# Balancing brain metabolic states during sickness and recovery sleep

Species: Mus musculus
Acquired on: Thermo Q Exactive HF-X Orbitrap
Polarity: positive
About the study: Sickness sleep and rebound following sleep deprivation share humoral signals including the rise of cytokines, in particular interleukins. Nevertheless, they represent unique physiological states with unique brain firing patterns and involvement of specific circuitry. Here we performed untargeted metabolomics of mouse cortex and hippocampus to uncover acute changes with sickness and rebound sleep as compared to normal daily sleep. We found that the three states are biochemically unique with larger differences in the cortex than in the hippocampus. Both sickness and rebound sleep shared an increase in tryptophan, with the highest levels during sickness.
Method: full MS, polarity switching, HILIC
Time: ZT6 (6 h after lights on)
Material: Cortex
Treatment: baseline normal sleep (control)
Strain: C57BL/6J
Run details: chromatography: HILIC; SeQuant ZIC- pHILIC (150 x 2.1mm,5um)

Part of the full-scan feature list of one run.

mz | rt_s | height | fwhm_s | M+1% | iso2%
88.112 | 646 | 1.2e6 | 119 | - | -
287.087 | 646 | 1.2e6 | 7 | - | -
102.055 | 646 | 8.7e5 | 7 | - | -
212.119 | 646 | 4.8e5 | 52 | - | -
76.273 | 646 | 4.3e5 | 7 | - | -
657.025 | 646 | 4.2e5 | 4 | - | -
76.274 | 646 | 3.1e5 | 6 | - | -
411.917 | 646 | 2.8e5 | 5 | - | -
245.077 | 646 | 2.5e5 | 6 | - | -
621.317 | 647 | 5.2e5 | 6 | - | -
710.364 | 647 | 3.8e5 | 4 | - | -
186.149 | 647 | 2.6e5 | 81 | - | -
176.952 | 648 | 5.4e6 | 4 | - | -
91.054 | 648 | 1.1e6 | 123 | - | -
187.000 | 648 | 6.8e5 | 4 | - | -
176.287 | 648 | 4.7e5 | 9 | - | -
241.082 | 648 | 4.5e5 | 6 | - | -
414.862 | 648 | 3.1e5 | 9 | - | -
140.949 | 649 | 5.2e5 | 9 | - | -
200.991 | 649 | 4.9e5 | 18 | - | -
165.113 | 649 | 3.2e5 | 10 | - | -
618.197 | 649 | 3.1e5 | 4 | - | -
257.977 | 651 | 3.0e6 | 14 | 11 | -
415.931 | 651 | 2.9e6 | 16 | - | -
239.967 | 651 | 2.4e6 | 13 | 22 | 16
726.831 | 651 | 2.0e6 | 8 | - | -
95.997 | 651 | 2.0e6 | 18 | - | -
392.915 | 651 | 1.8e6 | 13 | - | -
140.011 | 651 | 1.4e6 | 18 | - | -
177.658 | 651 | 8.7e5 | 17 | - | -
176.289 | 651 | 7.6e5 | 12 | - | -
194.006 | 651 | 6.8e5 | 28 | - | -
354.871 | 651 | 4.9e5 | 16 | - | -
351.015 | 651 | 4.6e5 | 14 | - | -
417.928 | 651 | 4.0e5 | 14 | - | -
80.972 | 651 | 2.5e5 | 12 | - | -
550.868 | 652 | 5.2e6 | 12 | 12 | 8
88.233 | 652 | 4.4e6 | 13 | - | -
374.904 | 652 | 3.8e6 | 11 | 14 | 15
132.224 | 652 | 5.9e5 | 11 | - | -
193.214 | 652 | 3.9e5 | 17 | - | -
159.968 | 652 | 3.5e5 | 8 | - | -
218.024 | 652 | 3.2e5 | 8 | - | -
113.096 | 652 | 3.0e5 | 8 | - | -
194.982 | 653 | 2.1e6 | 16 | - | -
706.867 | 653 | 1.1e6 | 12 | - | -
97.005 | 653 | 8.7e5 | 14 | - | -
238.038 | 653 | 8.2e5 | 7 | - | -
728.821 | 653 | 7.8e5 | 11 | - | -
902.795 | 653 | 7.0e5 | 17 | - | -
291.082 | 653 | 5.4e5 | 7 | - | -
220.182 | 653 | 5.1e5 | 12 | - | -
95.995 | 653 | 4.3e5 | 17 | - | -
78.317 | 653 | 4.1e5 | 12 | - | -
271.960 | 653 | 4.0e5 | 9 | - | -
111.080 | 653 | 3.9e5 | 19 | - | -
78.317 | 653 | 3.6e5 | 8 | - | -
410.946 | 653 | 3.4e5 | 16 | - | -
581.810 | 653 | 2.9e5 | 14 | - | -
195.001 | 654 | 4.5e6 | 19 | - | -
352.924 | 654 | 3.9e6 | 14 | - | -
352.878 | 654 | 2.0e6 | 16 | - | -
194.995 | 654 | 1.5e6 | 20 | - | -
176.955 | 654 | 1.3e6 | 9 | - | -
545.925 | 654 | 1.2e6 | 12 | - | -
176.961 | 654 | 1.2e6 | 11 | - | -
709.933 | 654 | 9.8e5 | 6 | - | -
132.223 | 654 | 7.7e5 | 12 | - | -
80.973 | 654 | 4.4e5 | 12 | - | -
78.994 | 654 | 3.9e5 | 11 | - | -
314.944 | 654 | 3.5e5 | 22 | - | -
176.977 | 655 | 4.0e6 | 13 | - | -
176.989 | 655 | 3.0e6 | 9 | - | -
376.893 | 655 | 2.8e6 | 22 | - | -
176.964 | 655 | 2.5e6 | 11 | - | -
552.856 | 655 | 2.1e6 | 16 | - | -
194.021 | 655 | 1.9e6 | 18 | - | -
176.984 | 655 | 1.6e6 | 9 | - | -
352.951 | 655 | 1.6e6 | 12 | - | -
705.866 | 655 | 1.0e6 | 16 | - | -
352.914 | 655 | 9.9e5 | 8 | - | -
721.889 | 655 | 7.7e5 | 12 | - | -
391.284 | 655 | 5.9e5 | 31 | - | -
194.011 | 655 | 5.5e5 | 10 | - | -
416.932 | 655 | 5.4e5 | 9 | - | -
464.143 | 655 | 4.4e5 | 20 | - | -
610.183 | 655 | 4.0e5 | 26 | - | -
414.848 | 655 | 3.0e5 | 6 | - | -
193.993 | 656 | 3.0e6 | 13 | - | -
194.005 | 656 | 1.7e6 | 12 | - | -
212.089 | 656 | 5.4e5 | 34 | - | -
897.852 | 656 | 4.0e5 | 13 | - | -
304.248 | 656 | 3.9e5 | 9 | - | -
194.786 | 656 | 3.6e5 | 18 | - | -
371.965 | 656 | 3.5e5 | 13 | - | -
904.785 | 656 | 3.0e5 | 7 | - | -
176.959 | 657 | 1.5e6 | 12 | - | -
193.983 | 657 | 5.8e5 | 9 | - | -
217.972 | 657 | 3.5e5 | 18 | - | -
353.035 | 657 | 3.3e5 | 8 | - | -
